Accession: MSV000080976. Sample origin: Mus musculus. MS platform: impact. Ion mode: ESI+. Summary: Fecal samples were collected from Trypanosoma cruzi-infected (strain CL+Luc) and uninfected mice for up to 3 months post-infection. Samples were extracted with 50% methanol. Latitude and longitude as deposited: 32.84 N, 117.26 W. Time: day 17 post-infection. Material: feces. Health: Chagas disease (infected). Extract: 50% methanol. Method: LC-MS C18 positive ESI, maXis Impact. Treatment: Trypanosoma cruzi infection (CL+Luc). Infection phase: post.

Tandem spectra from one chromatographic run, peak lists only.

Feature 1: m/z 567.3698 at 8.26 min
++++ (> 60 %): 567.366. ++ (5–25 %): 117.096,175.137,253.221,313.198,331.213,389.250,447.299,462.278,481.275,495.283,505.335,521.326,553.322. + (≤ 5 %): 151.119,255.159,390.254,437.228,565.321,565.370.

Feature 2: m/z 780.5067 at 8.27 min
++++ (> 60 %): 780.506. ++ (5–25 %): 117.098,175.138. + (≤ 5 %): 87.051,99.087,115.081,131.076,147.069,157.109,180.092,186.130,215.150,233.178,313.204,389.252,435.223,447.294,493.265,505.336,551.304,563.384,609.342,667.388,693.992,725.428,751.494,778.519,778.878.

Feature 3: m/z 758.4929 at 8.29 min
++++ (> 60 %): 758.493. ++ (5–25 %): 117.097,175.139. + (≤ 5 %): 87.052,99.086,103.045,115.082,157.111,157.126,158.079,177.118,186.130,233.178,255.162,291.218,313.201,331.210,371.242,389.254,391.196,447.296,449.236,507.280,565.320,623.369,681.405,739.445,740.447.

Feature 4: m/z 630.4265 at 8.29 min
++++ (> 60 %): 117.097,389.223,505.295,627.452. +++ (25–60 %): 87.051,115.082,117.061,175.138,233.178,313.196,447.255,506.307,549.365,563.340,621.378,625.375,626.897,627.387. ++ (5–25 %): 99.088,101.104,133.093,177.120,233.143,429.283,590.887,628.056,628.394,628.704.

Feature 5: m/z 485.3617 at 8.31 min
++++ (> 60 %): 485.362. ++ (5–25 %): 483.377.

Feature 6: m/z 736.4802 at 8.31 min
++++ (> 60 %): 736.479. ++ (5–25 %): 117.098. + (≤ 5 %): 81.039,99.088,103.045,108.093,115.081,157.109,157.127,175.138,186.131,215.149,233.180,313.201,331.211,347.166,389.254,405.213,447.295,463.258,505.339,521.294,563.373,579.336,637.383,695.411,696.429,707.476.

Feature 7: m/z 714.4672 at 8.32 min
++++ (> 60 %): 714.466. + (≤ 5 %): 87.052,99.086,103.046,108.093,115.081,117.097,157.109,172.095,175.139,186.128,233.178,255.160,313.202,331.210,361.189,389.255,390.258,419.227,447.296,477.267,505.332,535.310,593.352,651.395,685.969,709.433,710.432.

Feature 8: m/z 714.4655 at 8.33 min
++++ (> 60 %): 714.467. + (≤ 5 %): 81.039,87.053,99.087,103.047,115.081,117.098,147.070,157.108,157.128,175.139,186.131,205.113,233.178,291.220,313.202,331.210,361.185,389.255,419.227,447.293,477.270,505.344,535.310,593.357,651.393,652.404,709.432.

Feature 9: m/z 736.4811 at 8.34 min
++++ (> 60 %): 736.480. ++ (5–25 %): 117.097. + (≤ 5 %): 87.051,99.087,103.046,108.092,133.091,157.110,157.128,175.139,186.129,233.178,313.202,331.211,337.272,339.292,347.173,389.255,405.211,447.294,463.250,505.337,521.298,563.375,579.337,637.379,695.416,696.416.

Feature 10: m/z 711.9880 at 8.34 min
++++ (> 60 %): 117.097,175.137. +++ (25–60 %): 99.088,103.046,147.071,233.179,361.186,389.251,419.228,477.266,535.314,593.354,651.398,708.481,709.433. ++ (5–25 %): 81.038,115.082,157.107,157.128,186.131,205.109,313.199,331.212,447.301,505.339,685.470,708.966,710.438.

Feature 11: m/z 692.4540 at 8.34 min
++++ (> 60 %): 692.454. + (≤ 5 %): 87.051,99.088,103.045,108.091,117.098,157.109,157.127,161.085,175.137,179.101,186.128,233.179,255.159,313.204,371.246,375.199,389.257,433.241,447.300,491.284,549.327,607.373,621.412,663.451,663.956,665.406,666.411.

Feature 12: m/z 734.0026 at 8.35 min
++++ (> 60 %): 730.491. +++ (25–60 %): 117.097,175.137,233.179,729.988,730.995. ++ (5–25 %): 87.052,99.087,103.047,108.092,115.082,133.091,157.109,157.130,186.132,291.220,331.212,347.168,389.252,405.214,447.292,463.255,505.335,521.292,637.377,695.418,707.981,731.488.

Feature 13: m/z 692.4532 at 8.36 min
++++ (> 60 %): 692.454. + (≤ 5 %): 87.051,99.087,103.046,115.080,117.097,157.109,157.128,175.137,186.128,233.180,313.202,331.210,371.244,375.203,389.252,433.244,434.247,447.296,491.286,505.334,549.328,550.327,607.367,663.448,663.952,665.411,666.409.

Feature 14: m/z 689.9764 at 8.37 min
++++ (> 60 %): 117.097,175.138,433.241. +++ (25–60 %): 99.088,103.045,157.111,157.126,186.131,233.180,313.200,375.199,389.253,447.295,491.284,505.335,549.326,607.372,663.454,665.399,686.458. ++ (5–25 %): 115.084,161.088,317.159,331.208,371.246,429.292,492.287,686.961.

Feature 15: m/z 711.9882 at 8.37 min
++++ (> 60 %): 117.097,708.479,709.126,709.461. +++ (25–60 %): 99.087,157.109,175.140,233.179,313.203,389.256,419.225,447.301,651.393,708.788,708.977. ++ (5–25 %): 87.052,103.044,115.081,291.221,331.212,361.192,371.244,477.273,505.340,535.316,593.344,707.973,710.443.

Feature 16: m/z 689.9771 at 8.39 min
++++ (> 60 %): 117.097,175.139. +++ (25–60 %): 87.051,103.046,108.092,157.109,157.128,186.130,233.181,375.208,389.252,433.243,447.297,491.285,549.334,607.368,663.448,665.411,686.470,686.967. ++ (5–25 %): 99.088,115.081,133.094,161.086,313.198,371.242,505.340,630.078.

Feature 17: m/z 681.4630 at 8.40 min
++++ (> 60 %): 117.098,679.446,679.771. +++ (25–60 %): 87.052,103.046,133.091,175.138,491.287,678.439. ++ (5–25 %): 99.088,101.103,108.094,131.078,157.128,233.177,313.210,331.210,375.197,433.244,549.329,607.372,620.416,665.405,666.404,667.419,677.934,678.066,678.940.

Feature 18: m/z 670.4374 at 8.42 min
++++ (> 60 %): 670.441. + (≤ 5 %): 81.039,87.050,99.085,115.081,117.061,117.098,133.092,157.111,157.129,175.104,175.138,186.129,233.177,255.160,313.202,331.213,371.246,389.226,429.291,447.260,447.292,505.305,563.338,621.383,641.441,641.936,667.469.

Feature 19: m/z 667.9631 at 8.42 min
++++ (> 60 %): 117.097,175.139,233.179,664.758,665.095. +++ (25–60 %): 99.087,115.082,117.060,157.111,157.128,186.111,313.207,389.219,389.251,447.255,447.297,505.298,563.340,621.391,641.430,641.931,664.465,664.950,665.437,665.772. ++ (5–25 %): 87.051,89.067,291.216.

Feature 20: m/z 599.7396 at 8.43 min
++++ (> 60 %): 117.097,175.138,447.296. +++ (25–60 %): 115.082,133.093,313.202,331.214,371.246,389.258,426.257,505.337,513.319,563.374,597.342. ++ (5–25 %): 81.040,99.087,177.114,221.142,233.180,387.236,448.303,455.276,481.268,484.796,487.324,506.335,539.311.

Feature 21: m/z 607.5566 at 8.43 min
++++ (> 60 %): 369.355. +++ (25–60 %): 117.098,157.129,175.139,370.353,389.252,447.296,505.334,563.379,604.426,606.051. ++ (5–25 %): 81.078,95.092,115.082,123.125,149.137,163.154,186.127,189.165,217.194,233.180,285.261,331.213,448.294,547.036,604.362,605.379,605.430.

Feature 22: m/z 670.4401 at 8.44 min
++++ (> 60 %): 670.440. ++ (5–25 %): 117.096. + (≤ 5 %): 87.052,99.087,117.061,118.101,133.092,157.108,175.108,175.140,186.130,233.180,255.162,313.202,331.173,331.214,371.241,389.216,389.253,429.285,447.253,447.294,505.298,563.342,621.382,641.435,641.940,642.453.

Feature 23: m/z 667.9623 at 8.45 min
++++ (> 60 %): 664.765,665.100,665.435. +++ (25–60 %): 117.097,175.138,233.180,389.254,447.262,505.298,563.344,641.443,641.939,665.770. ++ (5–25 %): 108.092,117.062,157.109,157.128,215.132,313.202,331.175,371.207,389.218,447.299,621.388,642.442,664.444,664.942,666.117.

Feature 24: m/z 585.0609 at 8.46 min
++++ (> 60 %): 117.097. +++ (25–60 %): 89.067,133.090,157.126,175.137,313.199,331.212,371.245,389.251,437.239,447.295,462.285,505.341,553.323,563.375,582.038,583.387. ++ (5–25 %): 177.119,221.139,233.181,255.159,562.018,578.363,581.699,582.360,582.402.

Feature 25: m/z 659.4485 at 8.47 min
++++ (> 60 %): 117.097,175.139. +++ (25–60 %): 115.083,117.061,133.092,157.124,233.178,389.218,389.256,447.260,447.288,505.301,563.341,621.385,655.912,656.434. ++ (5–25 %): 87.051,89.068,99.087,144.085,175.100,176.141,177.119,313.199,331.218,448.266,506.300,657.422.

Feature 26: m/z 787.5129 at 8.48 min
++++ (> 60 %): 787.513. ++ (5–25 %): 117.097,175.138. + (≤ 5 %): 87.051,99.088,103.047,108.091,115.083,157.109,157.126,158.081,186.129,215.148,233.178,313.205,331.211,389.252,391.201,447.293,449.236,505.333,507.283,563.380,565.325,621.412,623.367,681.405,739.453.

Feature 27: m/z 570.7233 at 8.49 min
++++ (> 60 %): 117.097,177.121,389.252,393.216,447.296,567.338. +++ (25–60 %): 81.039,89.066,121.108,131.079,133.092,175.137,233.179,313.200,322.865,331.213,390.255,451.262,469.298,487.338,498.310,505.323,505.362,509.284,563.374,567.704,567.855,568.348.

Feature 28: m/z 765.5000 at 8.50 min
++++ (> 60 %): 765.501. ++ (5–25 %): 117.097. + (≤ 5 %): 81.040,99.088,103.046,115.084,157.108,157.130,165.086,175.137,186.130,233.179,313.202,331.213,347.173,389.257,405.213,447.294,463.251,505.337,521.291,563.381,579.335,580.342,637.377,695.417,753.465,754.468.

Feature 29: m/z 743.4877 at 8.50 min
++++ (> 60 %): 743.488. ++ (5–25 %): 117.097,175.137. + (≤ 5 %): 87.052,99.088,103.047,108.093,115.082,157.109,157.127,186.129,205.111,215.149,233.179,313.206,331.219,361.185,371.242,389.254,419.227,447.295,477.272,505.335,535.310,593.356,594.356,651.393,709.437.

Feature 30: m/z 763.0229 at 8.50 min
++++ (> 60 %): 117.097,175.138,233.179. +++ (25–60 %): 99.087,103.045,115.081,157.110,157.128,186.128,389.252,405.215,447.297,579.332,637.379,695.422,753.463,759.519,760.023. ++ (5–25 %): 87.052,291.218,313.201,331.212,371.246,463.252,505.336,521.294,621.416,754.464.

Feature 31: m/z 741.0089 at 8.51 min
++++ (> 60 %): 117.097,175.138. +++ (25–60 %): 115.081,186.128,233.179,313.205,389.251,419.227,447.295,477.270,709.442,737.499. ++ (5–25 %): 99.086,103.045,108.092,147.069,157.111,157.127,215.148,303.146,331.208,361.185,371.241,505.340,535.309,563.381,593.356,651.396.

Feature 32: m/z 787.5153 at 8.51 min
++++ (> 60 %): 787.515. ++ (5–25 %): 99.087,117.097,175.138. + (≤ 5 %): 87.052,115.081,133.091,157.113,158.081,186.127,233.181,313.206,331.216,389.254,391.199,447.295,449.238,505.340,507.281,563.374,565.315,621.418,623.369,679.465,681.406,739.442,740.447,785.524.

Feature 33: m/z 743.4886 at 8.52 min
++++ (> 60 %): 743.487. ++ (5–25 %): 117.097. + (≤ 5 %): 87.051,99.087,103.045,157.108,157.128,172.094,175.138,186.130,205.112,215.151,233.180,255.159,313.199,331.216,371.241,389.252,419.227,447.297,477.269,505.337,535.310,563.382,593.350,651.395,709.436,710.433.

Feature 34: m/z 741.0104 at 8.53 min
++++ (> 60 %): 117.097,175.137. +++ (25–60 %): 99.087,157.109,157.128,186.128,233.179,313.201,331.210,389.253,419.230,447.297,477.268,505.336,535.312,593.354,651.393,709.433,737.496. ++ (5–25 %): 87.050,103.046,108.093,115.081,172.095,205.110,361.190,371.241,563.374.

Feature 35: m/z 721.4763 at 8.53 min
++++ (> 60 %): 721.474. ++ (5–25 %): 117.097. + (≤ 5 %): 81.037,99.087,103.045,115.081,157.111,161.085,175.139,186.131,215.148,219.125,233.179,313.199,375.199,389.252,433.243,447.295,491.283,505.336,549.326,607.366,664.102,665.410,666.411,692.969,718.462,719.117.

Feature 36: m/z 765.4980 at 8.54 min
++++ (> 60 %): 765.501. ++ (5–25 %): 117.097,175.137. + (≤ 5 %): 87.051,99.087,103.046,115.082,157.109,186.128,191.098,215.148,233.177,244.170,313.203,331.211,347.170,371.245,389.250,405.214,447.295,505.331,521.294,563.378,579.345,637.381,695.411,753.463,754.466.

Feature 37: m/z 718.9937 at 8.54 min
++++ (> 60 %): 117.097. +++ (25–60 %): 103.046,157.111,157.126,175.138,186.129,233.179,389.254,433.243,491.282,549.328,607.371,692.476,715.483. ++ (5–25 %): 87.052,99.088,108.093,115.083,177.123,219.127,313.200,317.159,331.215,375.200,447.295,505.338,665.413,715.973.

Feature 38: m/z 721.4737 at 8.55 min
++++ (> 60 %): 721.474. ++ (5–25 %): 117.098. + (≤ 5 %): 87.051,99.087,103.046,157.111,157.125,175.139,186.131,215.154,233.179,313.205,331.215,371.240,375.207,389.252,433.245,447.294,491.285,505.335,549.324,550.330,563.384,607.364,665.409,666.413,692.974,718.456.

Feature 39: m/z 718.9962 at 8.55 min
++++ (> 60 %): 117.096,175.139. +++ (25–60 %): 99.088,103.045,186.128,233.179,313.201,331.210,375.204,389.254,433.244,447.294,491.286,549.330,563.377,607.362,665.412,692.468. ++ (5–25 %): 108.093,115.081,157.108,157.129,179.103,371.245,448.299,505.327,692.968,715.478.

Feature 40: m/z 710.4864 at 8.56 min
++++ (> 60 %): 707.470. +++ (25–60 %): 103.045,117.098,175.138,233.179,665.410,707.979,708.474. ++ (5–25 %): 87.050,99.087,115.082,133.092,157.124,176.143,299.152,375.201,389.249,433.246,447.296,491.282,549.329,607.369,608.376,649.423,649.767,654.107,706.954,708.781.

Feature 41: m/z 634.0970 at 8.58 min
++++ (> 60 %): 117.097,175.138,389.255,447.295. +++ (25–60 %): 233.179,505.336,563.376,621.423. ++ (5–25 %): 81.039,89.066,99.087,115.081,133.092,157.128,255.158,313.202,331.216,371.243,390.260,429.280,448.301,506.345,525.290,535.330,583.319,622.407,631.453,632.402.

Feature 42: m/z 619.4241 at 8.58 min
++++ (> 60 %): 117.097,447.296. +++ (25–60 %): 87.052,99.087,133.091,157.130,175.138,233.183,255.162,331.214,389.253,505.331,597.349. ++ (5–25 %): 81.038,177.118,186.126,313.199,390.259,539.302,540.009,563.369,600.372,616.054,617.362,617.413.

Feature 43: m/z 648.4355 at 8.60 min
++++ (> 60 %): 648.427. +++ (25–60 %): 612.416. ++ (5–25 %): 117.097,157.130,175.138,313.202,447.297,505.341,612.918,613.416,645.083,645.412,645.755. + (≤ 5 %): 79.070,99.087,115.084,233.176,331.209,375.243,389.254,403.233,461.279,521.328,563.381,590.724,591.063,621.417,646.060.

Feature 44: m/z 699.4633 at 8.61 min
++++ (> 60 %): 699.461. ++ (5–25 %): 117.096. + (≤ 5 %): 99.086,117.062,118.101,133.092,157.108,175.139,177.120,233.179,313.203,331.210,371.236,389.216,389.255,390.222,447.284,448.262,505.297,505.341,563.340,621.384,639.428,670.451,670.959,679.431,697.417,697.763.

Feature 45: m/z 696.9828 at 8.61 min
++++ (> 60 %): 117.097,175.137,389.249. +++ (25–60 %): 87.052,99.086,115.082,117.061,186.129,233.181,447.267,447.290,505.301,621.385,670.460,670.958,679.429,693.465. ++ (5–25 %): 89.069,157.127,175.102,177.118,215.150,291.224,506.311,563.346,639.423,694.774,695.436.

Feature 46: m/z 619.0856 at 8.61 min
++++ (> 60 %): 117.097,175.138,447.295. +++ (25–60 %): 99.088,133.095,144.084,186.127,313.209,389.252,426.250,455.274,487.329,505.339,542.334,563.381,597.347,616.063,617.469. ++ (5–25 %): 87.052,177.119,233.178,331.208,371.245,397.233,481.270,513.319,615.735.

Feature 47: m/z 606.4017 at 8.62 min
++++ (> 60 %): 606.396. ++ (5–25 %): 117.098,133.091,144.082,175.138,313.203,331.209,389.254,447.292,448.297,495.282,505.338,553.317,563.378,603.407,604.380. + (≤ 5 %): 99.088,369.352,371.239,404.238,433.264,437.237,462.284,491.298,520.333,520.826,603.710,604.698.

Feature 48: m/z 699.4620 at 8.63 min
++++ (> 60 %): 699.460. + (≤ 5 %): 81.037,99.086,117.061,117.097,133.092,157.110,157.129,175.100,175.138,177.118,186.130,233.178,313.203,331.208,389.217,389.253,447.259,447.292,448.262,505.305,506.310,563.339,621.386,670.456,670.959,679.425,697.433.

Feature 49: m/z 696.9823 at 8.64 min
++++ (> 60 %): 117.096,175.139,233.180,389.218,447.259,447.292,505.300. +++ (25–60 %): 99.087,115.082,117.061,133.091,157.128,175.101,186.125,313.197,331.212,389.257,563.342,621.382,670.464,670.965,679.426,693.472. ++ (5–25 %): 157.107,233.141,371.242,506.301,693.967.

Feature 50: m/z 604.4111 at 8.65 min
++++ (> 60 %): 117.097,175.138,389.256,447.294,505.335. +++ (25–60 %): 87.050,99.087,115.081,133.092,157.121,166.096,177.117,188.110,313.203,331.213,371.235,375.222,404.245,433.263,437.237,448.296,491.304,495.280,520.329,553.320,563.380,601.386,601.727.

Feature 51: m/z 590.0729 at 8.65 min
++++ (> 60 %): 117.097,175.139,313.202,389.254,447.294. +++ (25–60 %): 87.052,89.065,99.086,115.082,133.090,177.119,233.178,314.205,331.208,393.212,448.301,469.292,498.312,505.341,509.290,545.366,563.376,567.333,586.710,587.041. ++ (5–25 %): 382.225,587.390.
